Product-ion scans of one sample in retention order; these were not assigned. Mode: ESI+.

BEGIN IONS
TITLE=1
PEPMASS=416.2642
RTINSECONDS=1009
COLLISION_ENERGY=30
88.1121 100
119.0855 44
196.1511 42
249.2138 37
93.9285 37
101.8948 35
END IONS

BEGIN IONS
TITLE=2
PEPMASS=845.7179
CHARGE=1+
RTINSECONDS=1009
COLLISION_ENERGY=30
184.0744 100
602.5861 45
235.7821 39
250.2532 35
END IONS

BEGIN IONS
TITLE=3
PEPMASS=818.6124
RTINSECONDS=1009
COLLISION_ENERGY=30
184.0734 100
185.0766 9
86.0963 3
END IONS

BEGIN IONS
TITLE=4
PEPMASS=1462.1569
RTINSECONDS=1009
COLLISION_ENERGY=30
591.5738 100
184.0733 41
339.2885 35
344.2497 16
END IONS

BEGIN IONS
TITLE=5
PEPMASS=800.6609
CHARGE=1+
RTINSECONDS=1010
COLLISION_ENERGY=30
250.2527 100
184.0732 76
602.5862 25
238.2527 19
268.2628 10
590.5911 9
620.5979 8
604.6048 4
251.2585 4
250.2192 4
236.2392 3
603.5939 3
END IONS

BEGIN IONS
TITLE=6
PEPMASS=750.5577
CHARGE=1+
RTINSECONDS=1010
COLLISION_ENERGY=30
88.1119 100
328.1566 4
81.3876 4
565.3411 4
81.7460 4
END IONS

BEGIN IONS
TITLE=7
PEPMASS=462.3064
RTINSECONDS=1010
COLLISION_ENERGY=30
88.1121 100
59.0602 99
426.5151 51
58.9974 49
83.0377 49
102.1278 47
165.0902 41
53.0731 38
END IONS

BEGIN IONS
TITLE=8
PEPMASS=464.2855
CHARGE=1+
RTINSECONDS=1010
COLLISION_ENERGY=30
74.0962 100
88.1120 54
59.0603 53
102.1280 47
139.8319 43
99.0441 36
404.2079 36
86.0304 33
462.0902 31
END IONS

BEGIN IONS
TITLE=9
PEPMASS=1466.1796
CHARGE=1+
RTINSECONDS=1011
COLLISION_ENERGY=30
592.5742 100
593.5811 95
591.5702 55
719.8162 44
560.6703 36
362.6766 36
1153.2177 35
397.3010 35
808.0521 34
394.3233 33
END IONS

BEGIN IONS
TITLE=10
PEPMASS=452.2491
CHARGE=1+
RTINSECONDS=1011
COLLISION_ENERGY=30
89.0598 100
239.1484 99
59.0606 99
177.1961 59
END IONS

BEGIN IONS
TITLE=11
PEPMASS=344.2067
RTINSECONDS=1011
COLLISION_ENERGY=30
88.1117 100
131.1514 32
130.1621 29
229.1309 27
END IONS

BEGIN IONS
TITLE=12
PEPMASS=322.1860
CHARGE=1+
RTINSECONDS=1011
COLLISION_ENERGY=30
234.8308 100
283.3095 100
291.6930 100
121.8818 98
73.8814 94
END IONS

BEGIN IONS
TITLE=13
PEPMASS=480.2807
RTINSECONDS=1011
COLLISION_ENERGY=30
88.1120 100
59.0603 71
425.4502 50
285.9424 48
187.8288 47
END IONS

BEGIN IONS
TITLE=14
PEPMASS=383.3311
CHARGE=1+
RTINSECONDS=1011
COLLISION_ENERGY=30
383.3308 100
115.8615 28
235.6017 27
53.6442 25
139.0764 25
306.5502 24
222.3731 22
END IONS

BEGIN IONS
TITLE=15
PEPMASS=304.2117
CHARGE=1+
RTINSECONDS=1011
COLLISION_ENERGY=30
113.8603 100
256.8701 89
57.8909 77
103.0540 73
END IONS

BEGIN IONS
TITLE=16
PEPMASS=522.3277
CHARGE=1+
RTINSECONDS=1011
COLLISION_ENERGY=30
88.1123 100
102.1279 79
59.0604 69
319.0076 49
212.1364 44
123.0804 42
END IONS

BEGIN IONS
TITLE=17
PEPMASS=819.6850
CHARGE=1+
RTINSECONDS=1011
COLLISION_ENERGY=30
184.0732 100
185.0765 29
186.0774 19
592.5719 7
88.1121 5
125.0006 3
END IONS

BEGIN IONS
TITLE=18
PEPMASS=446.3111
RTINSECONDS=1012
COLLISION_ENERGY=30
88.1119 100
102.1278 51
59.0604 48
197.7796 30
373.3474 27
123.0811 26
END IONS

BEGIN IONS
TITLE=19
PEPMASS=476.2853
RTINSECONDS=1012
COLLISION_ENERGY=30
88.1120 100
107.0490 80
59.0604 64
102.1279 43
331.2888 38
456.8306 36
176.0457 36
END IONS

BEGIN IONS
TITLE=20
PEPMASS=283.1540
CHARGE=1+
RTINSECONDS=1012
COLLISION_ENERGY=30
54.1349 100
107.0951 100
184.9409 94
65.8105 92
END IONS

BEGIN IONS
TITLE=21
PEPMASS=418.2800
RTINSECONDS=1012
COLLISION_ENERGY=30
88.1120 100
59.0604 60
102.1275 35
82.0727 35
176.0719 33
55.0143 33
END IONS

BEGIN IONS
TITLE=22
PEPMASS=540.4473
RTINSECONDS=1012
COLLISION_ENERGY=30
133.0865 100
256.2613 99
311.2947 96
89.0598 93
284.2974 35
327.2046 29
305.2783 24
239.0555 23
END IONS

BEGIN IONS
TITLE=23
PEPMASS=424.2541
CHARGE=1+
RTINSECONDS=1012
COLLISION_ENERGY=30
89.0598 100
133.0857 89
239.1483 83
52.9355 58
395.4370 58
END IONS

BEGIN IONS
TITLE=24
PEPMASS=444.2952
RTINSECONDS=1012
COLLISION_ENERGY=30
88.1121 100
59.0603 31
201.7878 27
248.9693 23
END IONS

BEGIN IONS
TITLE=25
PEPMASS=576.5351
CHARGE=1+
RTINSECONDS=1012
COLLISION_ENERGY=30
88.1119 100
102.1274 79
344.0843 54
82.9597 50
452.3268 45
END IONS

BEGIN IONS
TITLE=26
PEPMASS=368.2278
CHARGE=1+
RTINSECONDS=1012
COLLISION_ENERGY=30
317.4263 100
124.0388 89
84.7597 89
102.6949 82
74.4138 79
63.7505 77
53.6735 70
END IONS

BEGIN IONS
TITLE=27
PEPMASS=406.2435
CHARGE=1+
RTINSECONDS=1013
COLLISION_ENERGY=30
88.1123 100
294.1706 58
301.7796 52
59.0604 49
102.1275 47
END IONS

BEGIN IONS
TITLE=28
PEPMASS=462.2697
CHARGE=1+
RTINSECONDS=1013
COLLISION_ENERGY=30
88.1121 100
102.1276 74
99.0443 29
93.9593 27
END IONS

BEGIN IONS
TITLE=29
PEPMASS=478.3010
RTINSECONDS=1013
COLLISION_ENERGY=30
88.1119 100
156.0689 3
59.0604 3
67.9934 3
END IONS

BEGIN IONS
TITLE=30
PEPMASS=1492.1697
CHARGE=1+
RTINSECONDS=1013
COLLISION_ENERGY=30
591.5707 100
807.3001 32
265.0683 27
END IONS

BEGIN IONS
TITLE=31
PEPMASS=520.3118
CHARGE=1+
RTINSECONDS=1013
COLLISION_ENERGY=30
88.1121 100
59.0606 45
102.1273 44
442.1785 36
99.8782 34
END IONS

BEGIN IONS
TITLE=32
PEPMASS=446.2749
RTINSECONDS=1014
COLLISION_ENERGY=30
88.1119 100
102.1277 38
170.6680 17
50.3349 16
55.3206 16
70.6636 15
END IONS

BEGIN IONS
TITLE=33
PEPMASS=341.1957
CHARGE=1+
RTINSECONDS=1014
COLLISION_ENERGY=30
95.1297 100
50.0271 96
65.9239 94
51.0056 87
END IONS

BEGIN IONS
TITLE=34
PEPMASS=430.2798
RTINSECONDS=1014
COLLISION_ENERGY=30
88.1118 100
306.8538 24
167.5521 22
76.1323 22
66.5329 22
58.9216 19
52.5671 17
END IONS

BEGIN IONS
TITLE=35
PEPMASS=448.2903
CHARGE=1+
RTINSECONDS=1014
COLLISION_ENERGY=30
88.1120 100
59.0604 19
402.1196 12
236.0978 10
END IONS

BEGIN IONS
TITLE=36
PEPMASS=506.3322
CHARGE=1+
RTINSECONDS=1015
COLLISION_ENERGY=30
88.1116 100
239.2857 19
113.0601 18
289.0758 18
END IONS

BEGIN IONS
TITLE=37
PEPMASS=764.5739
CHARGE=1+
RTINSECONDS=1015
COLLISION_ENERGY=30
102.1276 100
649.3347 6
176.9359 6
319.1805 6
734.6570 6
END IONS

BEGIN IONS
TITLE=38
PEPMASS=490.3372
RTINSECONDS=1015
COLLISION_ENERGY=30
88.1121 100
59.0603 60
328.0067 27
106.8851 21
END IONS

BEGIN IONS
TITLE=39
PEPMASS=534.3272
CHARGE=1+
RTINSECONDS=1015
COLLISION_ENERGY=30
88.1119 100
59.0605 94
315.0912 63
109.0299 59
END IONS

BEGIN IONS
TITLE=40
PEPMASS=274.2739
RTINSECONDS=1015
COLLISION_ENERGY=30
274.2735 100
113.0598 20
238.2073 18
97.8699 16
214.0217 13
END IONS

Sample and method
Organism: Caenorhabditis elegans
Acquired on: Thermo Orbitrap ID-X Tribrid
Genotype: osm-8(dr170) mutant
Method: positive mode lipidomics, C18
Medium: NGM plates with OP50, 51 mM NaCl
Material: whole worms (day 1 adults)
Time: day 1 adult
Sample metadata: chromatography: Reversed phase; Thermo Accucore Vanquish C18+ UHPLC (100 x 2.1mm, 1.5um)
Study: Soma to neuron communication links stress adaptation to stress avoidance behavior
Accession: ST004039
